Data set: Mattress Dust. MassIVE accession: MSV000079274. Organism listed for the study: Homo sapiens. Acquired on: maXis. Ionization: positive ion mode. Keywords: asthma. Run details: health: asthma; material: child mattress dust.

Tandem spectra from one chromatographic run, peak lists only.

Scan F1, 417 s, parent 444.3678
HIGH (> 40 %) at m/z 307.2608.
MID (10–40 %) at m/z 444.3663, 308.2644, 325.2696, 99.0452, 245.2232.
LOW (≤ 10 %) at m/z 263.2343, 147.1162, 133.1001, 95.0862, 326.2721, 109.1012.

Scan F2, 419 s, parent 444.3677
HIGH (> 40 %) at m/z 307.2603, 444.3657.
MID (10–40 %) at m/z 308.2628, 245.2227, 325.2694, 99.0446, 263.2343.
LOW (≤ 10 %) at m/z 133.1007, 109.1012, 95.0863, 323.2556, 121.0997, 135.1155, 107.0857, 123.1169, 147.1150, 163.1460, 119.0858, 264.2384, 161.1321, 175.1470, 91.0555.

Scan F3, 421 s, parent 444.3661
HIGH (> 40 %) at m/z 307.2602, 444.3663.
MID (10–40 %) at m/z 308.2627, 323.2547, 325.2714, 245.2219, 263.2359, 324.2553.
LOW (≤ 10 %) at m/z 99.0457, 95.0882, 163.1438, 246.2285, 135.1149, 91.0571, 147.1141, 121.1005, 151.1461, 149.1307, 133.1007, 105.0704, 109.1009, 309.2641.

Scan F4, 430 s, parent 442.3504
HIGH (> 40 %) at m/z 323.2547.
MID (10–40 %) at m/z 442.3488, 324.2582, 325.2702.
LOW (≤ 10 %) at m/z 183.1341, 169.1564, 141.1256, 155.1057, 261.2173, 251.2308, 307.2603, 99.0470, 121.1012.

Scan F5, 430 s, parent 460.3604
HIGH (> 40 %) at m/z 211.1302, 330.2244.
MID (10–40 %) at m/z 391.1444, 331.2258, 218.1365, 355.1205, 212.1343, 409.1541, 373.1307, 460.3609, 226.2132.
LOW (≤ 10 %) at m/z 205.1276, 323.2498, 337.1086, 155.1044, 260.1777, 392.1478, 237.1136, 410.1532, 307.2599, 214.1764, 341.2675.

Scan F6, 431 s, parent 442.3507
HIGH (> 40 %) at m/z 323.2554.
MID (10–40 %) at m/z 442.3497, 324.2592, 153.1259.
LOW (≤ 10 %) at m/z 261.2173, 135.1163, 325.2642, 169.1598.

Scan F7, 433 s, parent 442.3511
HIGH (> 40 %) at m/z 323.2558.
MID (10–40 %) at m/z 442.3503, 324.2585, 153.1266.
LOW (≤ 10 %) at m/z 325.2691, 197.1496, 261.2157.

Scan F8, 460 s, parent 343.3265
HIGH (> 40 %) at m/z 255.2289, 282.2759.
MID (10–40 %) at m/z 256.2322, 283.2792.
LOW (≤ 10 %) at m/z 326.3034.

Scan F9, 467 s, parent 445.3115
HIGH (> 40 %) at m/z 445.3117.
MID (10–40 %) at m/z 195.1204.
LOW (≤ 10 %) at m/z 133.0838, 363.3098, 177.1116, 364.3112, 124.9909, 419.1791.

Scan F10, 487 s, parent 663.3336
HIGH (> 40 %) at m/z 663.3335.
LOW (≤ 10 %) at m/z 543.3843, 661.4096.

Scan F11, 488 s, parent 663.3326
HIGH (> 40 %) at m/z 663.3322.
LOW (≤ 10 %) at m/z 543.3861, 562.3959, 661.3837, 561.3975.

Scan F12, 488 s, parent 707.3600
HIGH (> 40 %) at m/z 707.3614.
LOW (≤ 10 %) at m/z 705.4081.

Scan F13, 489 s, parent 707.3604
HIGH (> 40 %) at m/z 707.3597.
LOW (≤ 10 %) at m/z 705.4210, 607.4356, 605.4224, 606.4283.

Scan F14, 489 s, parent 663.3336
HIGH (> 40 %) at m/z 663.3342.
LOW (≤ 10 %) at m/z 661.3923, 543.3842, 133.0871.

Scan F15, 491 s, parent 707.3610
HIGH (> 40 %) at m/z 707.3608.
LOW (≤ 10 %) at m/z 705.4154, 605.4240, 587.4127.

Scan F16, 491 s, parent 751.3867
HIGH (> 40 %) at m/z 751.3845.
MID (10–40 %) at m/z 650.4436.
LOW (≤ 10 %) at m/z 651.4523, 283.2563, 749.4456, 649.4589, 402.3518.

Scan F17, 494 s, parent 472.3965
HIGH (> 40 %) at m/z 309.2750.
MID (10–40 %) at m/z 310.2783, 472.3961.
LOW (≤ 10 %) at m/z 354.3291.

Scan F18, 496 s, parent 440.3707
HIGH (> 40 %) at m/z 307.2589.
MID (10–40 %) at m/z 308.2632, 440.3661.
LOW (≤ 10 %) at m/z 95.0862, 137.1275, 123.1150, 309.2711, 109.1016.

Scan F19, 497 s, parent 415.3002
HIGH (> 40 %) at m/z 415.3012, 309.2775.
MID (10–40 %) at m/z 132.1004, 310.2798.
LOW (≤ 10 %) at m/z 295.2594, 133.1061, 150.1131.

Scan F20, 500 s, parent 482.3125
HIGH (> 40 %) at m/z 283.2613.
MID (10–40 %) at m/z 284.2634, 227.1974.
LOW (≤ 10 %) at m/z 482.3108, 244.0831.

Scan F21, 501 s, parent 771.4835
HIGH (> 40 %) at m/z 771.4864.
LOW (≤ 10 %) at m/z 693.4498.

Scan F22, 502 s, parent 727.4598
HIGH (> 40 %) at m/z 727.4602.

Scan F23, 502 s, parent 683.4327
HIGH (> 40 %) at m/z 683.4313.
LOW (≤ 10 %) at m/z 605.4092.

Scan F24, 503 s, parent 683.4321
HIGH (> 40 %) at m/z 683.4330.
LOW (≤ 10 %) at m/z 597.3259.

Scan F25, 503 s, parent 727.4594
HIGH (> 40 %) at m/z 727.4590.
LOW (≤ 10 %) at m/z 247.2073.

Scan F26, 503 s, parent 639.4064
HIGH (> 40 %) at m/z 639.4067.
LOW (≤ 10 %) at m/z 553.2918.

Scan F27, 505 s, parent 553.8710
HIGH (> 40 %) at m/z 551.3539, 552.3567.
MID (10–40 %) at m/z 133.0852, 177.1110.
LOW (≤ 10 %) at m/z 333.1848, 166.0876, 144.0765, 188.0983, 289.1606, 227.1946.

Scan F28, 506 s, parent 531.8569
HIGH (> 40 %) at m/z 133.0853, 177.1101, 377.2094, 166.0907, 221.1332, 289.1604.
MID (10–40 %) at m/z 529.3773, 144.0751, 333.1880, 247.2039.

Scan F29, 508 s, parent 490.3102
HIGH (> 40 %) at m/z 490.3090.
LOW (≤ 10 %) at m/z 133.0846, 177.1098, 333.1864, 144.0754, 289.1584, 377.2095, 221.1332, 487.8009, 166.0898, 399.2700, 488.3634, 419.2166, 277.0942, 465.2675, 487.3564, 331.1705, 481.2554, 188.1042, 287.1456, 375.1978.

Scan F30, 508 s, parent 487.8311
HIGH (> 40 %) at m/z 333.1857, 133.0851, 177.1115, 144.0757, 289.1606.
MID (10–40 %) at m/z 377.2127, 166.0872, 378.2086, 463.2450, 375.1917, 155.0988, 443.2991, 481.2570, 121.0640, 247.2032, 334.1828, 209.1152, 421.2393, 419.2251, 385.2533, 485.3447, 341.2568.

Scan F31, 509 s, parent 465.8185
HIGH (> 40 %) at m/z 463.3005, 464.3042.
LOW (≤ 10 %) at m/z 133.0839, 177.1102, 333.1877, 377.2033, 378.2078, 289.1628.

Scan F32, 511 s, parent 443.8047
HIGH (> 40 %) at m/z 283.2605, 144.0733.
MID (10–40 %) at m/z 121.0641, 133.0839, 284.2629, 247.2063, 333.1828, 289.1584, 437.2387, 177.1117, 147.0799, 419.2200.

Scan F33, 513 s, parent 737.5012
HIGH (> 40 %) at m/z 737.5010.
LOW (≤ 10 %) at m/z 177.1089.

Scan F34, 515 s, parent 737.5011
HIGH (> 40 %) at m/z 737.4997.
LOW (≤ 10 %) at m/z 736.0806, 737.3463.

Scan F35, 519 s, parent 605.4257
HIGH (> 40 %) at m/z 605.4261.

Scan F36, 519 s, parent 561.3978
HIGH (> 40 %) at m/z 561.3995.

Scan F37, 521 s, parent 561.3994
HIGH (> 40 %) at m/z 561.4001.

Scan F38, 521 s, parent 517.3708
HIGH (> 40 %) at m/z 517.3737.

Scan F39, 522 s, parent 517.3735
HIGH (> 40 %) at m/z 517.3740.

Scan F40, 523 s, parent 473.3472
HIGH (> 40 %) at m/z 473.3470.
LOW (≤ 10 %) at m/z 473.2899.

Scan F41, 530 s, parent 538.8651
HIGH (> 40 %) at m/z 133.0851, 177.1103, 144.0750, 166.0893, 377.2136, 333.1854.
MID (10–40 %) at m/z 421.2328, 221.1356, 188.1026, 413.2816, 375.1992, 178.1149, 523.2642, 289.1625, 155.0967, 378.2151, 265.1720, 525.2864, 419.2131, 463.2484.

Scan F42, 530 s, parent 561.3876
HIGH (> 40 %) at m/z 561.3954.
LOW (≤ 10 %) at m/z 133.0840, 144.0760, 210.1147, 177.1089, 166.0882, 289.1573, 377.2055.

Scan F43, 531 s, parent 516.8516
HIGH (> 40 %) at m/z 133.0851, 177.1106, 333.1844, 166.0886, 377.2100, 144.0760.
MID (10–40 %) at m/z 221.1344, 289.1594, 421.2318, 188.0995, 481.2590, 331.1700, 463.2454, 378.2219, 102.0671, 277.0912, 334.1884, 124.0786, 419.2231, 117.0915, 443.3032.

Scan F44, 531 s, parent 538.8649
HIGH (> 40 %) at m/z 177.1095, 133.0847, 144.0758, 333.1858, 221.1369.
MID (10–40 %) at m/z 377.2131, 289.1575, 166.0883, 419.2227, 178.1103, 188.1006, 463.2495, 525.2914, 277.0980, 413.2827, 375.1948, 124.0855, 155.1003, 199.1210, 479.2462, 199.0930.

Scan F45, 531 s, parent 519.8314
HIGH (> 40 %) at m/z 519.8314, 517.3677.
LOW (≤ 10 %) at m/z 133.0852, 177.1102, 144.0751, 377.2117, 289.1590, 333.1843, 166.0887, 221.1335, 399.2654.

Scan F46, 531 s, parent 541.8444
HIGH (> 40 %) at m/z 541.8439.
LOW (≤ 10 %) at m/z 133.0858, 333.1845, 377.2052, 283.2573, 216.1262, 215.1275, 144.0752, 166.0868, 199.1272, 177.1085.

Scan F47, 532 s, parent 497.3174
HIGH (> 40 %) at m/z 497.3166.
LOW (≤ 10 %) at m/z 133.0845, 177.1099, 333.1874, 144.0742, 166.0878, 289.1591, 494.8084, 188.0993, 494.3105, 377.2096, 481.2576, 375.1950, 437.2347, 495.3154, 495.8160, 331.1663, 463.2461, 210.1128, 131.0700, 371.2368, 117.0886.

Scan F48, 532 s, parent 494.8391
HIGH (> 40 %) at m/z 133.0854, 144.0765, 377.2091, 333.1843, 166.0890, 177.1098, 289.1576.
MID (10–40 %) at m/z 221.1353, 134.0884, 481.2583, 375.1978, 429.2836, 259.1163, 421.2366, 479.2445, 399.2670, 102.0650, 385.2482, 155.0971.

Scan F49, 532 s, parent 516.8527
HIGH (> 40 %) at m/z 177.1105, 133.0860, 333.1831, 289.1609, 144.0764, 377.2119, 166.0897.
MID (10–40 %) at m/z 178.1136, 221.1331, 375.1953, 134.0874, 188.1015, 413.2898, 463.2488, 334.1884, 311.2864, 102.0667, 421.2410, 494.3058, 378.2153, 233.0661.

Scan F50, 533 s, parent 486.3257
HIGH (> 40 %) at m/z 133.0841, 333.1852, 144.0749, 377.2102, 289.1562.
MID (10–40 %) at m/z 177.1102, 399.2727, 334.1853, 311.2922, 481.2542, 166.0856, 331.1689, 463.2550, 421.2364, 221.1364, 378.2145, 146.0917, 375.1955, 102.0676, 303.1352, 385.2561.

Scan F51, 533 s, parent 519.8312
HIGH (> 40 %) at m/z 519.8326, 517.3690.
LOW (≤ 10 %) at m/z 333.1880, 133.0844, 144.0760, 481.2578, 177.1117, 166.0890, 188.0994, 431.1547, 210.1131.

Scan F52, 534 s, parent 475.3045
HIGH (> 40 %) at m/z 475.3036, 473.3418.
LOW (≤ 10 %) at m/z 177.1099, 133.0845, 333.1832, 472.2921, 377.2126, 144.0757, 166.0874, 419.2231, 289.1603, 472.7926, 221.1377, 463.2523, 124.0839.

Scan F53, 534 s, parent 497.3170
HIGH (> 40 %) at m/z 497.3170.
LOW (≤ 10 %) at m/z 333.1862, 177.1106, 144.0763, 166.0872, 494.3102, 133.0841, 494.8045, 481.2569, 377.2114, 221.1307, 289.1597, 375.1948, 495.3032, 421.2380, 331.1764, 385.2506, 403.2070, 178.1097, 287.1468, 472.8006, 117.0884.

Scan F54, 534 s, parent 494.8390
HIGH (> 40 %) at m/z 133.0849, 177.1113, 333.1847.
MID (10–40 %) at m/z 377.2121, 144.0748, 221.1339, 419.2189, 188.1014, 481.2538, 277.0871, 421.2346, 289.1581, 334.1893, 124.0807, 178.1130, 265.1604, 166.0898, 375.1895, 399.2641, 210.1110.

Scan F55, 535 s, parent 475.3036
HIGH (> 40 %) at m/z 475.3034, 473.3422.
LOW (≤ 10 %) at m/z 133.0846, 177.1106, 144.0755, 333.1848, 377.2102, 472.7982, 289.1612, 472.2938, 166.0865, 311.2955, 331.1644, 375.2003, 437.2328, 419.2219, 421.2296, 233.0642.

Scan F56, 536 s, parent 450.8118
HIGH (> 40 %) at m/z 177.1095, 133.0843, 144.0754, 333.1866, 437.2280.
MID (10–40 %) at m/z 233.0675, 166.0845, 277.0891, 438.2343, 377.2097, 428.2638, 102.0645, 289.1612, 251.0763, 188.1017, 178.1106, 218.0944, 428.7745, 221.1343, 375.1876.

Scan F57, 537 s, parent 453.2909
HIGH (> 40 %) at m/z 453.2890.
LOW (≤ 10 %) at m/z 177.1104, 450.2828, 450.7807, 144.0752, 166.0857, 133.0854, 189.0409, 289.1592, 451.2888, 333.1848, 438.2289, 377.2121, 421.2354, 178.1180, 399.2711, 437.2355.

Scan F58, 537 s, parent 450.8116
HIGH (> 40 %) at m/z 133.0858, 233.0664.
MID (10–40 %) at m/z 289.1564, 189.0423, 391.2063, 428.2614, 333.1865.

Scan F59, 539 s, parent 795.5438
HIGH (> 40 %) at m/z 795.5435.
LOW (≤ 10 %) at m/z 795.7898.

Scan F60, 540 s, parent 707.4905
HIGH (> 40 %) at m/z 707.4897.
LOW (≤ 10 %) at m/z 704.7783.

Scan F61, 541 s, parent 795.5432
HIGH (> 40 %) at m/z 795.5428.

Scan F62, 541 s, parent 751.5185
HIGH (> 40 %) at m/z 751.5179.
LOW (≤ 10 %) at m/z 177.1110, 384.7484.

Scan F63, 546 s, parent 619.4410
HIGH (> 40 %) at m/z 619.4412.
